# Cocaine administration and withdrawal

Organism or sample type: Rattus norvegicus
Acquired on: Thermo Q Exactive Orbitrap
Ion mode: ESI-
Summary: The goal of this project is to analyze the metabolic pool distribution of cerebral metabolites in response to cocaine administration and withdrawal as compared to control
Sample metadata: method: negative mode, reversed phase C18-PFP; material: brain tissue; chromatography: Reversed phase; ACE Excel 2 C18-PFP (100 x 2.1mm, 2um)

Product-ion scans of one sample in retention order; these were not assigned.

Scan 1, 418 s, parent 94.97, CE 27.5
| m/z | rel. int. |
|---|---|
| 94.10 | 15 |
| 95.00 | 100 |

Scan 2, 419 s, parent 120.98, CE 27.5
| m/z | rel. int. |
|---|---|
| 76.89 | 5 |
| 120.89 | 100 |

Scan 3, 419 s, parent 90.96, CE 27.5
| m/z | rel. int. |
|---|---|
| 58.94 | 5 |
| 70.95 | 8 |
| 88.93 | 2 |
| 90.96 | 100 |

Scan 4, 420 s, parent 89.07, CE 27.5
| m/z | rel. int. |
|---|---|
| 71.05 | 1 |
| 89.02 | 100 |

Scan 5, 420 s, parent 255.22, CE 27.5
| m/z | rel. int. |
|---|---|
| 94.00 | 6 |
| 107.98 | 2 |
| 208.94 | 7 |
| 210.31 | 4 |
| 210.99 | 3 |
| 211.96 | 4 |
| 222.20 | 2 |
| 236.71 | 100 |
| 237.77 | 10 |
| 242.02 | 6 |
| 243.00 | 4 |
| 245.16 | 15 |
| 245.94 | 38 |
| 246.84 | 9 |
| 247.46 | 7 |
| 255.21 | 27 |

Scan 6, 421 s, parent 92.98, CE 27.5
| m/z | rel. int. |
|---|---|
| 92.90 | 100 |

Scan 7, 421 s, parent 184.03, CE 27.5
| m/z | rel. int. |
|---|---|
| 56.88 | 6 |
| 58.96 | 6 |
| 88.93 | 57 |
| 97.09 | 3 |
| 97.71 | 3 |
| 100.96 | 3 |
| 109.17 | 4 |
| 110.97 | 4 |
| 112.87 | 3 |
| 125.07 | 6 |
| 137.03 | 4 |
| 139.08 | 100 |
| 139.99 | 7 |
| 141.22 | 5 |
| 149.82 | 4 |
| 150.93 | 9 |
| 151.99 | 3 |
| 153.33 | 2 |
| 157.13 | 8 |
| 164.99 | 77 |
| 165.98 | 12 |
| 168.94 | 3 |
| 183.86 | 19 |

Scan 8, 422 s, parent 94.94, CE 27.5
| m/z | rel. int. |
|---|---|
| 94.10 | 14 |
| 94.98 | 100 |

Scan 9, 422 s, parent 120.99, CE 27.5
| m/z | rel. int. |
|---|---|
| 76.83 | 3 |
| 93.04 | 1 |
| 120.94 | 100 |

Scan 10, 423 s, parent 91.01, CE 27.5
| m/z | rel. int. |
|---|---|
| 59.01 | 6 |
| 70.99 | 11 |
| 88.97 | 5 |
| 90.96 | 100 |

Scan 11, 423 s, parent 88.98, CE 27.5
| m/z | rel. int. |
|---|---|
| 70.90 | 1 |
| 88.91 | 100 |

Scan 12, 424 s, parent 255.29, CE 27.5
| m/z | rel. int. |
|---|---|
| 101.91 | 3 |
| 123.22 | 3 |
| 129.34 | 3 |
| 156.10 | 5 |
| 193.95 | 3 |
| 210.36 | 11 |
| 211.12 | 25 |
| 218.01 | 5 |
| 223.06 | 4 |
| 224.96 | 9 |
| 228.20 | 2 |
| 234.02 | 4 |
| 235.90 | 16 |
| 236.93 | 100 |
| 237.76 | 5 |
| 240.71 | 2 |
| 245.47 | 10 |
| 246.18 | 20 |
| 247.06 | 6 |
| 253.62 | 4 |
| 255.13 | 37 |

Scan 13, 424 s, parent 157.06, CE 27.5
| m/z | rel. int. |
|---|---|
| 96.96 | 1 |
| 100.69 | 3 |
| 110.11 | 1 |
| 111.00 | 4 |
| 112.92 | 7 |
| 114.07 | 1 |
| 129.08 | 2 |
| 137.99 | 1 |
| 139.07 | 5 |
| 156.98 | 100 |

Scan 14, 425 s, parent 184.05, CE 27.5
| m/z | rel. int. |
|---|---|
| 57.14 | 14 |
| 61.07 | 2 |
| 68.78 | 20 |
| 71.16 | 4 |
| 87.34 | 5 |
| 88.86 | 70 |
| 101.07 | 26 |
| 102.00 | 3 |
| 110.92 | 7 |
| 122.87 | 10 |
| 124.13 | 2 |
| 127.20 | 7 |
| 139.06 | 90 |
| 139.98 | 20 |
| 141.04 | 16 |
| 152.92 | 5 |
| 155.27 | 7 |
| 156.00 | 28 |
| 163.38 | 3 |
| 165.06 | 100 |
| 166.01 | 33 |
| 182.48 | 5 |

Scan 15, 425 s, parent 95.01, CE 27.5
| m/z | rel. int. |
|---|---|
| 94.04 | 12 |
| 94.97 | 100 |

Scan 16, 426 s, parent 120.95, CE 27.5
| m/z | rel. int. |
|---|---|
| 76.95 | 1 |
| 94.09 | 1 |
| 121.00 | 100 |

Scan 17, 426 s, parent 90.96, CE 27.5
| m/z | rel. int. |
|---|---|
| 59.05 | 6 |
| 70.97 | 9 |
| 88.95 | 3 |
| 90.90 | 100 |

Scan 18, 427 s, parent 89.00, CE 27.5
| m/z | rel. int. |
|---|---|
| 87.88 | 3 |
| 88.93 | 100 |

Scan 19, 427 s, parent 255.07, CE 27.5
| m/z | rel. int. |
|---|---|
| 109.28 | 2 |
| 165.17 | 3 |
| 181.22 | 3 |
| 195.02 | 2 |
| 198.98 | 4 |
| 208.92 | 3 |
| 210.61 | 9 |
| 211.22 | 3 |
| 216.83 | 5 |
| 218.91 | 4 |
| 232.86 | 2 |
| 234.59 | 4 |
| 236.84 | 100 |
| 238.03 | 15 |
| 245.94 | 23 |
| 246.89 | 7 |
| 255.36 | 17 |

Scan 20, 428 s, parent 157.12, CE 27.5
| m/z | rel. int. |
|---|---|
| 101.05 | 1 |
| 101.86 | 1 |
| 112.96 | 5 |
| 114.02 | 2 |
| 125.00 | 1 |
| 126.11 | 1 |
| 128.13 | 1 |
| 129.03 | 1 |
| 138.07 | 4 |
| 139.03 | 7 |
| 157.02 | 100 |

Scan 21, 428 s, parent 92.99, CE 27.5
| m/z | rel. int. |
|---|---|
| 92.86 | 100 |

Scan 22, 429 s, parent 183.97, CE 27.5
| m/z | rel. int. |
|---|---|
| 58.83 | 5 |
| 68.84 | 2 |
| 89.02 | 57 |
| 110.01 | 3 |
| 112.92 | 7 |
| 120.81 | 10 |
| 125.03 | 26 |
| 137.02 | 3 |
| 139.08 | 100 |
| 140.19 | 6 |
| 141.02 | 9 |
| 153.30 | 5 |
| 155.07 | 7 |
| 164.97 | 47 |
| 165.90 | 10 |
| 167.06 | 4 |

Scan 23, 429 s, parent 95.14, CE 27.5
| m/z | rel. int. |
|---|---|
| 50.93 | 1 |
| 94.94 | 100 |

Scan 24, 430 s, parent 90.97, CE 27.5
| m/z | rel. int. |
|---|---|
| 58.94 | 8 |
| 70.96 | 10 |
| 88.95 | 5 |
| 90.93 | 100 |

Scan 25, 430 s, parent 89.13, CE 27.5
| m/z | rel. int. |
|---|---|
| 87.97 | 8 |
| 88.94 | 100 |

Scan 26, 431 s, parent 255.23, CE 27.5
| m/z | rel. int. |
|---|---|
| 185.01 | 4 |
| 191.91 | 6 |
| 209.79 | 4 |
| 211.09 | 8 |
| 213.10 | 3 |
| 225.16 | 2 |
| 227.07 | 2 |
| 232.95 | 2 |
| 234.48 | 4 |
| 235.91 | 14 |
| 236.87 | 100 |
| 238.12 | 17 |
| 241.97 | 3 |
| 245.06 | 23 |
| 246.05 | 17 |
| 246.97 | 10 |
| 255.19 | 26 |

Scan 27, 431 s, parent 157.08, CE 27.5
| m/z | rel. int. |
|---|---|
| 96.99 | 1 |
| 101.09 | 1 |
| 113.16 | 5 |
| 113.94 | 1 |
| 114.99 | 1 |
| 127.17 | 1 |
| 130.18 | 1 |
| 138.08 | 2 |
| 139.11 | 11 |
| 157.01 | 100 |

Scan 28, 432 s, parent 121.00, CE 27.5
| m/z | rel. int. |
|---|---|
| 60.02 | 1 |
| 77.03 | 4 |
| 92.98 | 1 |
| 100.92 | 1 |
| 102.07 | 1 |
| 117.89 | 1 |
| 121.01 | 100 |

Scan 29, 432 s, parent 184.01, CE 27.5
| m/z | rel. int. |
|---|---|
| 69.15 | 4 |
| 88.42 | 2 |
| 89.07 | 70 |
| 91.94 | 4 |
| 100.96 | 6 |
| 101.85 | 4 |
| 109.06 | 6 |
| 111.23 | 11 |
| 117.13 | 3 |
| 121.33 | 8 |
| 125.11 | 9 |
| 139.13 | 42 |
| 140.22 | 11 |
| 140.91 | 25 |
| 142.11 | 4 |
| 152.88 | 8 |
| 154.83 | 7 |
| 156.13 | 5 |
| 161.00 | 5 |
| 162.52 | 7 |
| 164.87 | 100 |
| 166.08 | 12 |
| 167.07 | 9 |
| 169.29 | 5 |

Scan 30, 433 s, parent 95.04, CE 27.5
| m/z | rel. int. |
|---|---|
| 94.19 | 21 |
| 94.93 | 100 |

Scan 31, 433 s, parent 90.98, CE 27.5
| m/z | rel. int. |
|---|---|
| 58.99 | 5 |
| 70.95 | 11 |
| 88.88 | 3 |
| 90.85 | 100 |

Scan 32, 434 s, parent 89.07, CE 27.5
| m/z | rel. int. |
|---|---|
| 70.95 | 1 |
| 88.93 | 100 |

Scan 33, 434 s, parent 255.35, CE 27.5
| m/z | rel. int. |
|---|---|
| 84.79 | 2 |
| 112.90 | 4 |
| 133.16 | 2 |
| 192.17 | 3 |
| 196.99 | 3 |
| 211.00 | 9 |
| 212.33 | 7 |
| 213.25 | 2 |
| 222.99 | 3 |
| 234.95 | 4 |
| 236.36 | 25 |
| 237.01 | 100 |
| 237.99 | 6 |
| 246.11 | 24 |
| 246.95 | 22 |
| 255.12 | 62 |

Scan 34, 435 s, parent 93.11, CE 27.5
| m/z | rel. int. |
|---|---|
| 92.86 | 100 |

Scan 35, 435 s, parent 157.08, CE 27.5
| m/z | rel. int. |
|---|---|
| 74.99 | 1 |
| 111.71 | 4 |
| 113.01 | 7 |
| 116.89 | 1 |
| 125.08 | 3 |
| 126.95 | 1 |
| 128.08 | 3 |
| 129.99 | 1 |
| 137.99 | 1 |
| 138.97 | 5 |
| 157.06 | 100 |

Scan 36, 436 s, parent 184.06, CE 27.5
| m/z | rel. int. |
|---|---|
| 57.02 | 3 |
| 88.98 | 40 |
| 109.08 | 3 |
| 112.01 | 3 |
| 124.01 | 3 |
| 138.98 | 67 |
| 141.09 | 10 |
| 151.05 | 6 |
| 154.57 | 8 |
| 155.29 | 10 |
| 165.08 | 100 |
| 166.11 | 17 |
| 167.21 | 12 |
| 175.83 | 3 |

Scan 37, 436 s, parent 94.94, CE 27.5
| m/z | rel. int. |
|---|---|
| 93.94 | 7 |
| 94.93 | 100 |

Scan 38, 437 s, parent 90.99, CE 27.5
| m/z | rel. int. |
|---|---|
| 59.10 | 6 |
| 70.86 | 10 |
| 88.89 | 4 |
| 90.93 | 100 |

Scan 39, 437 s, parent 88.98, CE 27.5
| m/z | rel. int. |
|---|---|
| 71.10 | 1 |
| 88.95 | 100 |

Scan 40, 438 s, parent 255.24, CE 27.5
| m/z | rel. int. |
|---|---|
| 82.00 | 2 |
| 112.93 | 4 |
| 145.19 | 5 |
| 162.09 | 9 |
| 178.90 | 4 |
| 198.74 | 7 |
| 210.01 | 5 |
| 211.13 | 13 |
| 212.08 | 4 |
| 213.07 | 4 |
| 225.44 | 2 |
| 226.98 | 3 |
| 232.93 | 9 |
| 233.85 | 8 |
| 235.44 | 3 |
| 236.34 | 29 |
| 236.99 | 100 |
| 237.93 | 19 |
| 245.66 | 20 |
| 246.80 | 34 |
| 250.94 | 6 |
| 255.14 | 31 |

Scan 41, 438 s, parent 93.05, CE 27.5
| m/z | rel. int. |
|---|---|
| 92.86 | 100 |

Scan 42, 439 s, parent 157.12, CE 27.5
| m/z | rel. int. |
|---|---|
| 77.93 | 1 |
| 94.97 | 1 |
| 98.86 | 1 |
| 99.97 | 1 |
| 113.05 | 5 |
| 121.13 | 1 |
| 127.02 | 2 |
| 138.93 | 3 |
| 157.10 | 100 |

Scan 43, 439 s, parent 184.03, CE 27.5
| m/z | rel. int. |
|---|---|
| 57.09 | 3 |
| 68.98 | 6 |
| 70.14 | 3 |
| 72.85 | 6 |
| 88.93 | 72 |
| 92.14 | 7 |
| 109.17 | 12 |
| 111.03 | 7 |
| 121.01 | 4 |
| 121.88 | 11 |
| 125.03 | 2 |
| 126.82 | 23 |
| 135.06 | 6 |
| 137.14 | 3 |
| 139.11 | 44 |
| 140.00 | 7 |
| 141.92 | 6 |
| 147.14 | 3 |
| 150.93 | 7 |
| 153.19 | 8 |
| 155.03 | 5 |
| 156.90 | 5 |
| 165.03 | 100 |
| 166.05 | 9 |
| 167.48 | 11 |
| 173.79 | 3 |
| 184.20 | 18 |

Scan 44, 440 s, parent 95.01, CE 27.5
| m/z | rel. int. |
|---|---|
| 94.25 | 19 |
| 94.89 | 100 |

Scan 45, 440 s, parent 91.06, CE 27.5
| m/z | rel. int. |
|---|---|
| 58.96 | 7 |
| 70.99 | 8 |
| 88.94 | 5 |
| 90.94 | 100 |

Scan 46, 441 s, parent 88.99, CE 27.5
| m/z | rel. int. |
|---|---|
| 88.06 | 9 |
| 88.98 | 100 |

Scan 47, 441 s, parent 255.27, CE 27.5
| m/z | rel. int. |
|---|---|
| 183.10 | 4 |
| 191.97 | 4 |
| 196.22 | 2 |
| 210.32 | 3 |
| 211.09 | 5 |
| 211.70 | 3 |
| 213.22 | 8 |
| 223.10 | 4 |
| 231.87 | 4 |
| 236.02 | 10 |
| 236.85 | 100 |
| 237.79 | 6 |
| 244.85 | 5 |
| 246.18 | 9 |
| 247.00 | 19 |
| 254.94 | 46 |

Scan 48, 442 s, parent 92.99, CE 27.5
| m/z | rel. int. |
|---|---|
| 92.96 | 100 |

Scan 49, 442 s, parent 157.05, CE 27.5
| m/z | rel. int. |
|---|---|
| 98.82 | 1 |
| 100.94 | 2 |
| 111.08 | 2 |
| 113.07 | 6 |
| 128.82 | 1 |
| 130.12 | 1 |
| 138.04 | 2 |
| 138.93 | 9 |
| 157.11 | 100 |

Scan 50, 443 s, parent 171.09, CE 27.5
| m/z | rel. int. |
|---|---|
| 73.10 | 2 |
| 82.98 | 1 |
| 110.93 | 3 |
| 111.81 | 1 |
| 112.74 | 2 |
| 125.18 | 4 |
| 127.01 | 32 |
| 128.11 | 6 |
| 138.86 | 1 |
| 141.28 | 1 |
| 142.21 | 4 |
| 143.12 | 3 |
| 151.78 | 9 |
| 153.03 | 26 |
| 154.13 | 11 |
| 161.37 | 2 |
| 170.99 | 100 |

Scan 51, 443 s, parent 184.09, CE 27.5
| m/z | rel. int. |
|---|---|
| 56.98 | 5 |
| 68.98 | 8 |
| 82.64 | 3 |
| 88.99 | 27 |
| 91.66 | 3 |
| 97.61 | 6 |
| 101.01 | 10 |
| 111.02 | 8 |
| 112.83 | 5 |
| 114.20 | 3 |
| 123.06 | 21 |
| 124.98 | 7 |
| 126.90 | 3 |
| 133.77 | 11 |
| 139.00 | 100 |
| 140.34 | 5 |
| 141.14 | 36 |
| 141.79 | 2 |
| 152.08 | 4 |
| 153.97 | 8 |
| 155.13 | 24 |
| 165.08 | 64 |
| 166.12 | 2 |
| 166.92 | 16 |
| 168.12 | 7 |
| 184.05 | 14 |
